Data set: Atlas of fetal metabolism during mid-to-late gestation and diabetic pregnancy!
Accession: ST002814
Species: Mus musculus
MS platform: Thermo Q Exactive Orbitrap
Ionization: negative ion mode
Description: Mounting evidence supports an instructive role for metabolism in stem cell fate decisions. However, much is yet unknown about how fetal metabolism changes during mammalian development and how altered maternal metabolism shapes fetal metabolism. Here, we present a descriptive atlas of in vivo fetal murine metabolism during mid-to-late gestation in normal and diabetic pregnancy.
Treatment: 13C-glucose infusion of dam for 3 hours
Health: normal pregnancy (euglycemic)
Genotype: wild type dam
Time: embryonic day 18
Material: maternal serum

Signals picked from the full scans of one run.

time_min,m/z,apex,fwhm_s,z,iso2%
7.39,630.118,3.0e5,19,-,-
7.39,362.128,2.4e5,28,1,-
7.39,144.037,2.2e5,28,-,-
7.39,123.998,2.2e5,28,-,-
7.39,145.053,2.2e5,12,-,-
7.39,123.985,2.2e5,12,-,-
7.39,116.033,2.1e5,31,-,-
7.39,124.018,2.1e5,15,-,-
7.39,95.012,2.0e5,34,-,-
7.39,228.080,1.9e5,25,-,-
7.39,121.040,1.7e5,31,-,-
7.39,755.132,1.4e5,12,-,-
7.39,150.047,1.1e5,25,-,-
7.39,166.061,9.7e4,28,-,-
7.39,182.991,9.4e4,34,-,-
7.39,527.085,9.3e4,22,-,-
7.39,133.040,8.1e4,25,-,-
7.39,86.031,7.0e4,25,-,-
7.39,106.979,6.8e4,12,-,-
7.39,435.137,6.8e4,16,-,-
7.39,215.011,6.4e4,22,-,-
7.39,223.063,5.8e4,19,-,-
7.39,96.016,5.7e4,25,-,-
7.39,152.034,5.0e4,52,-,-
7.45,309.086,5.5e5,22,-,-
7.45,499.049,5.0e5,18,1,15
7.45,125.003,4.3e5,21,-,-
7.45,366.107,4.2e5,34,-,-
7.45,371.158,3.7e5,31,-,-
7.45,145.054,2.7e5,12,-,-
7.45,112.050,2.6e5,39,-,-
7.45,361.125,2.4e5,31,-,-
7.45,163.051,2.3e5,31,-,-
7.45,145.065,1.8e5,28,-,-
7.45,624.063,1.7e5,18,-,-
7.45,183.068,1.6e5,31,-,-
7.45,364.135,1.5e5,25,-,-
7.45,368.147,1.4e5,31,-,-
7.45,222.060,1.0e5,25,-,-
7.45,374.035,9.0e4,15,-,-
7.45,652.100,7.7e4,19,-,-
7.45,148.050,7.6e4,31,-,-
7.45,98.023,6.6e4,43,-,-
7.45,125.986,6.2e4,12,-,-
7.45,308.072,5.6e4,22,-,-
7.45,141.015,5.0e4,34,-,-
7.45,436.111,4.8e4,15,-,-
7.50,375.129,5.0e5,34,-,-
7.50,145.039,4.7e5,12,-,-
7.50,124.012,3.8e5,15,-,-
7.50,376.133,3.6e5,34,1,-
7.50,202.071,3.5e5,21,-,-
7.50,145.106,3.1e5,19,-,-
7.50,371.116,2.5e5,34,-,-
7.50,553.186,2.1e5,34,1,-
7.50,173.044,2.0e5,18,-,-
7.50,145.049,1.8e5,22,-,-
7.50,378.148,1.8e5,34,-,-
7.50,346.054,1.7e5,21,-,-
7.50,559.206,1.7e5,31,1,-
7.50,253.055,1.4e5,18,-,-
7.50,125.034,1.3e5,22,-,-
7.50,145.069,1.3e5,18,-,-
7.50,145.073,8.9e4,15,-,-
7.50,73.028,8.9e4,40,-,-
7.50,556.196,8.0e4,28,-,-
7.50,175.060,7.6e4,46,-,-
7.50,370.154,7.5e4,25,-,-
7.50,417.186,5.5e4,28,-,-
7.50,148.064,4.6e4,15,-,-
7.55,146.057,4.1e5,19,-,-
7.55,334.154,3.4e5,15,-,-
7.55,167.042,2.0e5,19,-,-
7.55,521.030,1.5e5,22,-,-
7.55,286.977,1.4e5,18,-,-
7.55,498.138,1.3e5,31,-,-
7.55,272.998,1.3e5,15,-,-
7.55,95.979,1.3e5,585,-,-
7.55,171.018,1.0e5,15,-,-
7.55,292.133,9.6e4,15,-,-
7.55,396.016,9.4e4,22,-,-
7.55,547.166,8.8e4,34,-,-
7.55,182.971,8.7e4,18,-,-
7.55,492.118,6.9e4,25,-,-
7.55,109.039,6.4e4,12,-,-
7.55,552.186,6.4e4,28,-,-
7.55,190.034,6.1e4,19,-,-
7.55,365.119,5.8e4,19,-,-
7.55,99.043,5.6e4,33,-,-
7.55,381.082,5.0e4,25,-,-
7.55,194.044,4.9e4,15,-,-
7.55,154.086,4.0e4,25,-,-
7.60,113.034,5.4e5,19,-,-
7.60,145.041,5.3e5,22,-,-
7.60,266.087,3.8e5,18,-,-
7.60,313.113,3.5e5,15,-,-
7.60,272.107,3.2e5,15,-,-
7.60,335.094,3.0e5,22,-,-
7.60,242.050,2.3e5,15,-,-
7.60,248.070,2.2e5,19,-,-
7.60,188.102,2.2e5,18,-,-
7.60,114.018,2.0e5,18,-,-
7.60,191.055,1.9e5,22,-,-
7.60,297.971,1.7e5,15,-,-
7.60,195.058,1.4e5,12,-,-
7.60,173.007,1.4e5,76,-,-
7.60,356.148,1.1e5,15,-,-
7.60,343.044,1.1e5,18,-,-
7.60,327.066,7.9e4,15,-,-
7.60,202.118,6.3e4,12,-,-
7.60,418.112,6.1e4,15,-,-
7.60,159.028,5.7e4,18,-,-
7.60,320.064,5.7e4,22,-,-
7.60,111.018,4.5e4,22,-,-
7.65,632.201,2.9e5,18,1,-
7.65,267.071,2.6e5,18,-,-
7.65,175.071,1.9e5,15,-,-
7.65,196.027,1.6e5,15,-,-
7.65,293.098,1.4e5,12,-,-
7.65,218.066,1.4e5,15,-,-
7.65,267.090,1.2e5,15,-,-
7.65,259.056,1.2e5,15,-,-
7.65,299.117,1.2e5,18,-,-
7.65,161.055,1.1e5,15,-,-
7.65,569.183,1.1e5,12,-,-
7.65,275.045,7.8e4,63,-,-
7.65,371.081,7.4e4,25,-,-
7.65,162.956,5.6e4,43,-,-
7.71,324.092,5.3e5,18,-,-
7.71,289.069,4.7e5,24,1,-
7.71,273.006,4.7e5,18,-,-
7.71,299.023,3.8e5,12,-,-
7.71,144.005,2.4e5,40,-,-
7.71,166.016,2.4e5,18,-,-
7.71,305.098,2.3e5,12,-,-
7.71,290.098,2.3e5,12,-,-
7.71,217.081,2.0e5,15,1,-
7.71,168.023,1.9e5,12,-,-
7.71,444.170,1.8e5,15,-,-
7.71,294.074,1.3e5,12,-,-
7.71,243.017,6.0e4,12,-,-
7.71,122.001,5.9e4,12,-,-
7.75,454.043,4.5e5,15,-,-
7.75,145.049,1.4e5,21,-,-
7.75,341.107,1.4e5,15,-,-
7.75,264.108,1.1e5,15,-,-
7.80,291.131,5.2e5,12,-,-
7.80,130.999,3.5e5,18,-,-
7.80,545.102,2.7e5,12,-,-
7.80,225.098,2.4e5,18,-,-
7.80,344.004,1.2e5,12,-,-
7.80,107.028,9.3e4,12,-,-
7.85,164.000,3.7e5,18,-,-
7.85,462.066,3.1e5,15,-,-
7.85,329.067,3.1e5,21,-,-
7.85,616.095,2.1e5,12,-,-
7.85,505.038,1.4e5,15,-,-
7.85,125.985,1.4e5,12,-,-
7.90,337.018,5.7e5,18,-,-
7.90,663.057,5.5e5,12,1,-
7.90,725.058,5.1e5,15,-,-
7.90,169.975,4.7e5,18,-,-
7.90,168.005,4.5e5,15,-,-
7.90,583.171,3.5e5,24,1,-
7.90,123.041,3.2e5,24,-,-
7.90,291.219,3.1e5,21,-,-
7.90,311.018,2.6e5,12,-,-
7.90,90.970,2.5e5,18,-,-
7.90,183.990,2.2e5,18,-,-
7.90,244.000,2.0e5,15,-,-
7.90,540.115,1.2e5,15,-,-
7.90,291.041,1.1e5,24,-,-
7.90,91.242,1.1e5,15,-,-
7.90,272.032,9.1e4,21,-,-
7.90,143.081,8.3e4,18,-,-
7.90,171.137,8.0e4,153,-,-
7.90,77.296,7.9e4,12,-,-
7.90,146.023,5.9e4,86,-,-
7.95,329.108,5.9e5,12,-,-
7.95,164.019,5.6e5,15,-,-
7.95,72.771,4.4e5,24,-,-
7.95,321.040,4.3e5,9,-,-
7.95,163.980,3.6e5,15,-,-
7.95,647.080,3.2e5,15,-,-
7.95,164.025,3.2e5,18,-,-
7.95,284.031,2.8e5,12,-,-
7.95,809.104,2.7e5,13,-,-
7.95,273.072,2.5e5,24,-,-
7.95,476.081,2.2e5,15,-,-
7.95,827.080,1.9e5,12,-,-
7.95,384.986,1.8e5,12,-,-
7.95,187.071,1.4e5,18,-,-
7.95,175.023,7.6e4,42,-,-
7.95,112.959,7.3e4,125,-,-
8.00,605.141,4.9e5,15,1,-
8.00,313.126,3.6e5,10,-,-
8.00,313.016,3.1e5,19,-,-
8.00,800.617,2.3e5,10,-,-
8.00,71.454,2.1e5,15,-,-
8.00,268.054,2.1e5,15,-,-
